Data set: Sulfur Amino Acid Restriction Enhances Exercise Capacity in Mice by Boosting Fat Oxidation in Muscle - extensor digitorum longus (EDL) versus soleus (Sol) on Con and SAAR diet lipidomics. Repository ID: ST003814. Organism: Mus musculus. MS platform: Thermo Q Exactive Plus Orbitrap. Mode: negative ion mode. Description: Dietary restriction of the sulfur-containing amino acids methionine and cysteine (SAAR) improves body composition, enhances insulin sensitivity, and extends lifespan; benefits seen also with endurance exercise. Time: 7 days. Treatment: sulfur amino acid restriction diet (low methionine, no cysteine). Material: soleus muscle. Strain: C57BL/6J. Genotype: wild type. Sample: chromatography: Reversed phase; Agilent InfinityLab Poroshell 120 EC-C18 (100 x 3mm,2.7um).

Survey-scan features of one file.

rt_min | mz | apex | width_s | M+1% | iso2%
6.50 | 545.297 | 5.5e5 | 58 | - | -
6.50 | 477.271 | 5.5e5 | 65 | - | -
6.50 | 991.496 | 4.9e5 | 14 | - | -
6.50 | 551.307 | 4.6e5 | 60 | - | -
6.50 | 479.215 | 4.5e5 | 7 | - | -
6.50 | 735.343 | 4.4e5 | 31 | - | -
6.50 | 691.356 | 4.1e5 | 43 | - | -
6.50 | 586.273 | 3.7e5 | 53 | - | -
6.50 | 631.333 | 3.4e5 | 61 | - | -
6.50 | 355.177 | 3.2e5 | 86 | - | -
6.50 | 509.259 | 2.9e5 | 14 | - | -
6.50 | 645.349 | 2.7e5 | 46 | - | -
6.50 | 233.155 | 2.6e5 | 10 | - | -
6.50 | 703.356 | 2.3e5 | 46 | - | -
6.52 | 313.202 | 1.2e6 | 35 | - | -
6.52 | 473.240 | 1.1e6 | 28 | - | -
6.52 | 554.246 | 9.7e5 | 13 | - | -
6.52 | 917.460 | 9.1e5 | 15 | 52 | -
6.52 | 687.361 | 5.7e5 | 8 | - | -
6.52 | 663.323 | 5.3e5 | 50 | - | -
6.52 | 449.240 | 5.3e5 | 22 | - | -
6.52 | 267.124 | 4.9e5 | 25 | - | -
6.52 | 325.145 | 4.4e5 | 10 | - | -
6.52 | 359.208 | 4.1e5 | 61 | - | -
6.52 | 610.273 | 4.1e5 | 26 | - | -
6.52 | 501.308 | 3.2e5 | 60 | - | -
6.52 | 387.239 | 3.1e5 | 63 | - | -
6.52 | 829.405 | 2.8e5 | 13 | - | -
6.52 | 471.224 | 2.5e5 | 17 | - | -
6.52 | 263.129 | 2.5e5 | 11 | - | -
6.52 | 373.224 | 2.4e5 | 36 | - | -
6.52 | 626.305 | 2.4e5 | 12 | - | -
6.54 | 681.370 | 8.9e5 | 38 | 35 | -
6.54 | 583.254 | 8.1e5 | 28 | - | -
6.54 | 355.213 | 7.5e5 | 42 | - | -
6.54 | 697.328 | 6.0e5 | 32 | 55 | -
6.54 | 603.301 | 4.6e5 | 57 | - | -
6.54 | 287.187 | 4.6e5 | 42 | - | -
6.54 | 419.230 | 4.3e5 | 71 | - | -
6.54 | 686.326 | 4.1e5 | 43 | - | -
6.54 | 569.316 | 4.0e5 | 13 | - | -
6.54 | 381.193 | 3.8e5 | 58 | - | -
6.54 | 417.250 | 3.5e5 | 72 | - | -
6.54 | 829.443 | 3.2e5 | 21 | - | -
6.54 | 525.212 | 2.9e5 | 18 | - | -
6.54 | 719.387 | 2.9e5 | 57 | - | -
6.54 | 717.348 | 2.7e5 | 11 | - | -
6.54 | 273.207 | 2.6e5 | 10 | - | -
6.57 | 607.334 | 1.0e6 | 46 | - | -
6.57 | 587.265 | 3.8e5 | 57 | - | -
6.57 | 461.276 | 2.7e5 | 84 | - | -
6.59 | 265.181 | 6.7e5 | 28 | - | -
6.59 | 755.407 | 5.7e5 | 38 | - | -
6.59 | 409.224 | 5.4e5 | 36 | - | -
6.59 | 612.289 | 5.1e5 | 53 | - | -
6.59 | 747.320 | 4.6e5 | 24 | - | -
6.59 | 879.398 | 4.5e5 | 17 | - | -
6.59 | 219.103 | 4.0e5 | 14 | - | -
6.59 | 387.203 | 3.9e5 | 73 | - | -
6.59 | 975.503 | 3.5e5 | 17 | - | -
6.59 | 668.315 | 3.5e5 | 47 | - | -
6.59 | 513.269 | 3.4e5 | 71 | - | -
6.59 | 832.382 | 2.7e5 | 8 | - | -
6.61 | 275.166 | 1.1e6 | 14 | - | -
6.61 | 755.371 | 9.5e5 | 17 | 42 | -
6.61 | 805.363 | 8.3e5 | 18 | 44 | 37
6.61 | 411.239 | 7.9e5 | 35 | - | -
6.61 | 495.281 | 6.4e5 | 18 | - | -
6.61 | 641.297 | 6.3e5 | 46 | - | -
6.61 | 421.245 | 6.2e5 | 24 | - | -
6.61 | 415.234 | 4.8e5 | 96 | - | -
6.61 | 455.266 | 4.8e5 | 53 | - | -
6.61 | 587.306 | 4.5e5 | 43 | - | -
6.61 | 379.176 | 3.9e5 | 36 | - | -
6.61 | 293.140 | 3.5e5 | 60 | - | -
6.61 | 700.304 | 2.9e5 | 15 | - | -
6.61 | 511.254 | 2.8e5 | 11 | - | -
6.61 | 675.361 | 2.7e5 | 46 | - | -
6.61 | 235.171 | 2.3e5 | 11 | - | -
6.64 | 533.297 | 1.1e6 | 57 | 28 | -
6.64 | 673.285 | 8.7e5 | 18 | 35 | -
6.64 | 585.270 | 8.6e5 | 57 | - | -
6.64 | 663.360 | 7.0e5 | 47 | 42 | -
6.64 | 901.466 | 6.9e5 | 22 | 42 | -
6.64 | 301.166 | 6.4e5 | 32 | - | -
6.64 | 677.340 | 5.0e5 | 56 | 38 | -
6.64 | 413.219 | 4.1e5 | 89 | - | -
6.64 | 543.281 | 3.8e5 | 45 | - | -
6.64 | 885.471 | 3.6e5 | 28 | - | -
6.64 | 534.265 | 3.5e5 | 68 | - | -
6.64 | 811.396 | 3.4e5 | 46 | - | -
6.64 | 645.311 | 2.9e5 | 53 | - | -
6.64 | 363.203 | 2.8e5 | 6 | - | -
6.64 | 541.302 | 2.6e5 | 43 | - | -
6.64 | 869.438 | 2.4e5 | 26 | - | -
6.66 | 325.166 | 1.2e6 | 50 | 19 | 26
6.66 | 827.429 | 1.1e6 | 26 | 41 | -
6.66 | 295.192 | 8.4e5 | 26 | - | -
6.66 | 811.434 | 6.1e5 | 38 | 41 | -
6.66 | 315.182 | 6.1e5 | 57 | - | -
6.66 | 471.260 | 5.4e5 | 67 | - | -
6.66 | 739.375 | 5.2e5 | 42 | - | -
6.66 | 758.347 | 4.8e5 | 17 | - | -
6.66 | 789.368 | 4.8e5 | 35 | 50 | 54
6.66 | 313.166 | 4.6e5 | 33 | - | -
6.66 | 751.376 | 4.4e5 | 46 | - | -
6.66 | 443.266 | 4.4e5 | 72 | - | -
6.66 | 699.337 | 4.0e5 | 35 | - | -
6.66 | 643.311 | 3.9e5 | 43 | - | -
6.66 | 499.292 | 3.8e5 | 58 | - | -
6.66 | 793.386 | 3.6e5 | 45 | - | -
6.66 | 509.217 | 3.5e5 | 71 | - | -
6.66 | 863.403 | 3.4e5 | 17 | - | -
6.66 | 742.351 | 3.2e5 | 39 | - | -
6.66 | 311.169 | 3.0e5 | 6 | - | -
6.66 | 571.312 | 2.9e5 | 63 | - | -
6.66 | 538.251 | 2.8e5 | 14 | - | -
6.66 | 469.245 | 2.8e5 | 71 | - | -
6.66 | 594.278 | 2.7e5 | 13 | - | -
6.66 | 453.250 | 2.5e5 | 40 | - | -
6.66 | 816.388 | 2.3e5 | 11 | - | -
6.68 | 731.327 | 1.1e6 | 17 | 40 | 34
6.68 | 519.282 | 8.6e5 | 68 | 28 | -
6.68 | 575.308 | 7.0e5 | 51 | 35 | -
6.68 | 435.224 | 6.2e5 | 11 | - | -
6.68 | 591.339 | 5.0e5 | 46 | - | -
6.68 | 647.329 | 4.6e5 | 64 | - | -
6.68 | 601.322 | 4.4e5 | 18 | - | -
6.68 | 625.305 | 4.0e5 | 77 | 53 | -
6.68 | 665.375 | 3.7e5 | 47 | - | -
6.68 | 405.182 | 3.4e5 | 7 | - | -
6.68 | 608.337 | 3.4e5 | 53 | - | -
6.68 | 825.413 | 3.4e5 | 46 | - | -
6.68 | 328.221 | 3.4e5 | 40 | - | -
6.68 | 479.286 | 3.3e5 | 24 | - | -
6.68 | 753.354 | 3.1e5 | 47 | - | -
6.68 | 577.323 | 2.9e5 | 60 | - | -
6.68 | 773.373 | 2.8e5 | 25 | - | -
6.71 | 665.339 | 1.0e6 | 47 | 36 | -
6.71 | 737.397 | 7.1e5 | 42 | 39 | -
6.71 | 589.323 | 6.9e5 | 47 | 35 | -
6.71 | 453.191 | 6.6e5 | 10 | - | -
6.71 | 441.250 | 4.5e5 | 49 | - | -
6.71 | 809.418 | 4.2e5 | 54 | - | -
6.71 | 559.313 | 3.7e5 | 58 | - | -
6.71 | 487.292 | 2.9e5 | 51 | - | -
6.71 | 557.297 | 2.8e5 | 68 | - | -
6.71 | 497.275 | 2.7e5 | 49 | - | -
6.71 | 739.412 | 2.7e5 | 26 | - | -
6.71 | 777.392 | 2.2e5 | 39 | - | -
6.73 | 311.187 | 9.0e5 | 38 | - | -
6.73 | 381.229 | 7.2e5 | 28 | - | -
6.73 | 267.160 | 7.1e5 | 61 | - | -
6.73 | 715.332 | 6.4e5 | 36 | 45 | -
6.73 | 219.176 | 6.4e5 | 14 | - | -
6.73 | 684.310 | 6.2e5 | 15 | - | -
6.73 | 457.281 | 5.7e5 | 51 | - | -
6.73 | 309.135 | 5.1e5 | 11 | - | -
6.73 | 515.286 | 4.9e5 | 67 | - | -
6.73 | 721.365 | 4.4e5 | 70 | 48 | -
6.73 | 737.360 | 4.3e5 | 64 | 46 | -
6.73 | 795.402 | 4.0e5 | 51 | - | -
6.73 | 401.255 | 3.4e5 | 77 | - | -
6.73 | 633.349 | 3.4e5 | 68 | - | -
6.73 | 329.197 | 3.4e5 | 47 | - | -
6.73 | 793.423 | 3.2e5 | 45 | - | -
6.73 | 439.234 | 2.9e5 | 36 | - | -
6.73 | 531.317 | 2.4e5 | 77 | - | -
6.73 | 845.395 | 2.4e5 | 24 | - | -
6.75 | 599.248 | 1.1e6 | 13 | 31 | 28
6.75 | 365.197 | 7.5e5 | 65 | - | -
6.75 | 287.223 | 7.1e5 | 20 | - | -
6.75 | 367.213 | 6.2e5 | 65 | - | -
6.75 | 413.255 | 6.1e5 | 38 | - | -
6.75 | 649.344 | 6.0e5 | 56 | - | -
6.75 | 427.270 | 5.2e5 | 49 | - | -
6.75 | 363.182 | 4.9e5 | 64 | - | -
6.75 | 265.144 | 4.3e5 | 31 | - | -
6.75 | 425.255 | 3.5e5 | 53 | - | -
6.75 | 453.286 | 3.4e5 | 46 | - | -
6.75 | 224.166 | 3.0e5 | 7 | - | -
6.75 | 779.407 | 2.7e5 | 42 | - | -
6.75 | 543.318 | 2.5e5 | 47 | - | -
6.75 | 809.381 | 2.5e5 | 11 | - | -
6.75 | 557.334 | 2.5e5 | 47 | - | -
6.75 | 511.291 | 2.5e5 | 42 | - | -
6.75 | 723.344 | 2.4e5 | 20 | - | -
6.75 | 515.248 | 2.3e5 | 13 | - | -
6.75 | 823.433 | 2.3e5 | 22 | - | -
6.75 | 585.327 | 2.0e5 | 25 | - | -
6.75 | 615.339 | 1.9e5 | 38 | - | -
6.78 | 345.148 | 1.2e6 | 10 | - | -
6.78 | 657.290 | 1.2e6 | 17 | 35 | 29
6.78 | 323.187 | 1.1e6 | 18 | 21 | -
6.78 | 329.140 | 9.7e5 | 10 | - | -
6.78 | 385.260 | 8.3e5 | 43 | - | -
6.78 | 371.244 | 6.9e5 | 39 | - | -
6.78 | 626.268 | 4.9e5 | 14 | - | -
6.78 | 349.130 | 4.5e5 | 10 | - | -
6.78 | 415.271 | 3.7e5 | 51 | - | -
